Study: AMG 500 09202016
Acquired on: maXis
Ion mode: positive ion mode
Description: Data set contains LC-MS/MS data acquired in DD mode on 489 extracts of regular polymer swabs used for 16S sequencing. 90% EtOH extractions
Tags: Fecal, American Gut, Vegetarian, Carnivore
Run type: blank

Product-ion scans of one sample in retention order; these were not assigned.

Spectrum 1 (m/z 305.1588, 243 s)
137.1241 (16), 178.0762 (17), 229.1307 (4), 241.8858 (12), 276.9285 (9), 297.8850 (8), 303.1389 (51), 303.2358 (7), 303.3055 (11), 305.1547 (100)

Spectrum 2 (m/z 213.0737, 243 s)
126.0904 (8), 143.0847 (8), 149.0962 (7), 195.1239 (10), 197.0544 (10), 213.0728 (100)

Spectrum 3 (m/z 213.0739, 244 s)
111.9350 (6), 126.9256 (5), 152.1012 (6), 154.1214 (3), 177.1617 (5), 184.9272 (5), 213.0748 (100)

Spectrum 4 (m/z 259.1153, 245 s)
163.9847 (2), 236.8848 (2), 240.2401 (3), 240.2747 (3), 241.2710 (3), 243.0113 (1), 257.2611 (3), 259.1148 (100)

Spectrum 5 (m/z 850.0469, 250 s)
112.0396 (3), 117.0917 (3), 174.9736 (3), 175.9871 (7), 178.9335 (4), 212.9187 (3), 228.9123 (3), 236.9609 (3), 243.9386 (5), 245.9365 (14), 246.9185 (5), 247.9350 (6), 257.9421 (3), 299.9210 (3), 324.9263 (3), 330.8500 (3), 337.9428 (3), 341.8987 (3), 409.9454 (4), 416.8724 (4), 429.9558 (3), 437.2139 (3), 471.9512 (3), 482.9975 (3), 543.9707 (6), 545.3660 (3), 545.9653 (3), 563.9664 (3), 655.9610 (5), 675.9783 (9), 687.4940 (3), 693.9774 (3), 807.9995 (100), 809.0040 (22), 810.0059 (4), 850.0450 (18)

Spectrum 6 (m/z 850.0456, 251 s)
154.9999 (3), 176.9870 (3), 183.9518 (5), 185.9522 (3), 193.0088 (3), 227.9032 (4), 228.9120 (3), 231.9147 (7), 232.9300 (3), 242.9346 (3), 243.9391 (5), 245.9399 (22), 248.9127 (3), 254.9722 (2), 266.9328 (3), 285.9213 (3), 295.9321 (2), 319.9349 (7), 337.9435 (3), 378.2289 (4), 410.9417 (3), 418.9345 (3), 431.9467 (5), 439.9995 (5), 543.9669 (7), 561.9744 (3), 563.9745 (3), 574.8029 (3), 598.9993 (3), 635.0399 (3), 655.9517 (5), 675.9843 (11), 788.0197 (3), 808.0021 (100), 808.9971 (43), 850.0430 (12)

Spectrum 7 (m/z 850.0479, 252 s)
172.9897 (2), 182.9795 (3), 212.9142 (2), 234.9722 (4), 236.9736 (3), 237.9577 (2), 245.9328 (4), 266.9260 (2), 299.9341 (3), 339.9409 (4), 411.9557 (2), 422.7361 (3), 543.9352 (2), 543.9818 (2), 563.9697 (4), 583.9521 (2), 641.2051 (2), 656.2182 (2), 675.9731 (8), 696.0060 (2), 807.2248 (3), 807.8264 (2), 807.8841 (2), 808.0030 (100), 809.0133 (13), 809.9948 (3), 850.0530 (11)

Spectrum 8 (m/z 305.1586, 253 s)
81.0707 (15), 189.1300 (15), 199.1721 (15), 202.1025 (14), 218.1047 (6), 236.9313 (10), 238.8982 (11), 239.8767 (6), 280.2151 (10), 299.9067 (10), 303.1169 (12), 303.1460 (63), 303.2431 (16), 305.1559 (100)

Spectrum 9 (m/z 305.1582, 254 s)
118.0835 (10), 126.1323 (6), 240.8853 (6), 285.2944 (7), 302.1927 (6), 303.0947 (7), 303.1427 (32), 303.2308 (5), 305.1559 (100)

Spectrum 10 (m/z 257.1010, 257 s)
89.0619 (16), 119.0869 (7), 123.1178 (9), 133.0820 (9), 195.1812 (12), 202.8757 (8), 228.2388 (15), 230.2931 (9), 248.9286 (19), 257.1019 (100)

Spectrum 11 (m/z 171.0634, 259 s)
171.0632 (100)

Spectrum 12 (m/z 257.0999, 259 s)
147.1217 (16), 169.0997 (9), 186.9287 (17), 193.1993 (17), 220.0895 (12), 225.8873 (14), 233.9017 (11), 239.1453 (23), 257.0996 (100)

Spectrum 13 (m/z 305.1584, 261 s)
85.1019 (12), 113.0600 (8), 123.1179 (11), 136.0878 (10), 139.0726 (11), 161.0566 (8), 182.9130 (7), 199.1713 (8), 209.0751 (10), 234.0848 (6), 249.1757 (13), 257.1508 (8), 286.2328 (7), 303.1376 (18), 305.1567 (100)

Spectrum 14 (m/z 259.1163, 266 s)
174.9057 (3), 186.1155 (2), 212.1975 (1), 213.9686 (2), 214.0178 (3), 220.8809 (2), 230.2483 (1), 239.1498 (1), 252.9543 (2), 257.2426 (1), 259.1155 (100)

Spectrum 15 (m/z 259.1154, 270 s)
109.0991 (2), 200.0285 (3), 210.1893 (3), 230.0218 (2), 239.8703 (2), 242.1386 (3), 254.9462 (2), 259.1158 (100)

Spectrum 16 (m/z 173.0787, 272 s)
87.0435 (8), 105.0673 (11), 132.0019 (6), 156.0595 (6), 173.0785 (100)

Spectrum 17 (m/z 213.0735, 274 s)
84.9595 (9), 133.0888 (12), 195.1225 (9), 201.9243 (13), 213.0752 (100)

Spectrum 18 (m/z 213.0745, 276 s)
111.0542 (5), 130.0641 (5), 135.1108 (7), 173.0798 (5), 184.9951 (5), 190.0860 (8), 191.0679 (10), 213.0745 (100)

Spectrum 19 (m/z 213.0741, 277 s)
97.1032 (5), 111.1214 (7), 127.0712 (4), 151.0995 (4), 171.0548 (5), 177.1655 (4), 185.9222 (6), 195.1236 (3), 213.0733 (100)

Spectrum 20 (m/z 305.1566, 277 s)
116.0699 (8), 187.1519 (11), 204.9366 (6), 216.1185 (5), 220.8848 (6), 285.8099 (7), 303.1060 (27), 303.1427 (27), 303.2134 (9), 305.1580 (100)

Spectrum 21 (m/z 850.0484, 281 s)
167.0830 (2), 171.0643 (2), 212.9151 (2), 235.9760 (3), 245.9351 (4), 270.9212 (2), 289.9941 (2), 471.9622 (3), 544.9869 (2), 583.9865 (2), 655.9706 (5), 675.9783 (16), 694.0099 (3), 695.9899 (5), 777.0121 (2), 807.9983 (100), 809.0079 (15), 810.0009 (3), 850.0430 (11)

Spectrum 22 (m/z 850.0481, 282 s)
153.0045 (3), 175.9890 (4), 185.9483 (4), 212.9214 (2), 245.9384 (4), 246.9243 (4), 247.9335 (6), 319.9516 (2), 359.9481 (2), 451.9502 (3), 563.9794 (4), 675.9794 (7), 807.9172 (3), 808.0001 (100), 809.0059 (17), 810.0058 (3), 850.0419 (13)

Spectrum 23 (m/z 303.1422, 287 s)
96.0899 (14), 106.0875 (22), 109.1019 (16), 200.1750 (11), 208.8673 (10), 226.0099 (12), 258.2837 (13), 266.1575 (16), 284.2944 (11), 301.1350 (49), 303.1454 (100)

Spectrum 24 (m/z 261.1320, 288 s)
123.1162 (4), 129.0566 (6), 184.8847 (4), 199.1571 (4), 203.8769 (5), 225.1262 (3), 259.1162 (7), 261.1309 (100)

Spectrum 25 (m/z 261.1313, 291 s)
81.0670 (2), 153.8837 (2), 220.8789 (3), 227.8770 (3), 238.9477 (1), 254.9369 (2), 256.8983 (3), 259.1041 (6), 259.1306 (3), 261.1304 (100)

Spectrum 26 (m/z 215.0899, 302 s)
172.0693 (2), 174.1032 (2), 215.0889 (100)

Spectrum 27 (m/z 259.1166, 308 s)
85.0995 (2), 118.0634 (3), 157.0782 (2), 160.0762 (2), 257.0958 (2), 259.1165 (100)

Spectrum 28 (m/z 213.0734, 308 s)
89.0586 (19), 95.0792 (14), 129.0662 (19), 133.0860 (20), 137.1360 (12), 153.0510 (22), 153.0906 (16), 195.1150 (7), 208.9397 (25), 213.0722 (100)

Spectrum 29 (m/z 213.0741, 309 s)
151.0951 (5), 195.1186 (8), 213.0744 (100)

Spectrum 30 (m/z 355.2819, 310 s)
79.0202 (9), 167.0712 (8), 173.0697 (9), 182.8996 (8), 207.2133 (7), 231.1428 (6), 249.1276 (4), 353.2282 (5), 355.2824 (100)

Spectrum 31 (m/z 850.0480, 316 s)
175.9858 (4), 190.9045 (2), 228.9093 (6), 233.9023 (2), 236.9619 (3), 245.9380 (8), 246.9229 (4), 247.9324 (6), 248.9208 (3), 263.9383 (2), 279.9565 (2), 287.0170 (2), 299.9279 (3), 319.9330 (3), 357.9518 (3), 359.9423 (3), 360.9259 (3), 543.9650 (5), 563.9552 (4), 568.1728 (2), 635.9580 (2), 656.9705 (2), 675.9884 (8), 807.7419 (2), 807.9995 (100), 808.9992 (20), 850.0497 (20)

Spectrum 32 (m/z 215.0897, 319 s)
95.0859 (4), 107.0861 (3), 132.1046 (2), 184.0856 (3), 215.0888 (100)

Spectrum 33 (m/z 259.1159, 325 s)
106.0867 (1), 167.0564 (2), 212.2309 (2), 216.1521 (2), 231.9026 (3), 235.8758 (2), 257.1023 (2), 259.1145 (100)

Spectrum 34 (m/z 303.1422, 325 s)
95.0852 (13), 162.9070 (16), 165.1285 (11), 173.1317 (13), 199.1749 (9), 231.2073 (10), 233.9630 (12), 278.9066 (10), 281.7665 (13), 301.1255 (19), 303.1433 (100)

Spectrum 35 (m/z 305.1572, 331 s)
90.9555 (9), 147.0699 (16), 199.1570 (9), 209.1273 (8), 214.1658 (8), 218.9631 (14), 241.1864 (10), 289.1208 (8), 303.0017 (5), 303.1394 (49), 303.1952 (9), 303.3148 (13), 305.1552 (100)

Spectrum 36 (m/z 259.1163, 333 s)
130.0860 (1), 223.9521 (2), 226.8954 (2), 253.9499 (2), 259.1140 (100)

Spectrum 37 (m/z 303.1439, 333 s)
74.9367 (20), 137.1305 (20), 153.1305 (15), 159.1217 (13), 282.2936 (22), 285.1870 (14), 300.2122 (11), 301.1338 (100)

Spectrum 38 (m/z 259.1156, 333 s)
124.1190 (2), 136.1000 (3), 158.1239 (3), 210.9202 (2), 213.8815 (2), 215.0794 (3), 217.7838 (1), 234.9391 (3), 250.9078 (2), 257.1001 (2), 257.2646 (2), 259.1171 (100)

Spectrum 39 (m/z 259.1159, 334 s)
134.0948 (3), 177.1144 (3), 192.9106 (1), 206.1575 (2), 225.8788 (3), 244.1713 (2), 252.9435 (2), 254.9046 (2), 259.1157 (100)

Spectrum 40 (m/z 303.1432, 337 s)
162.9068 (5), 164.1078 (5), 219.1908 (8), 234.8992 (6), 245.0821 (5), 301.1301 (7), 301.1798 (7), 303.1425 (100)
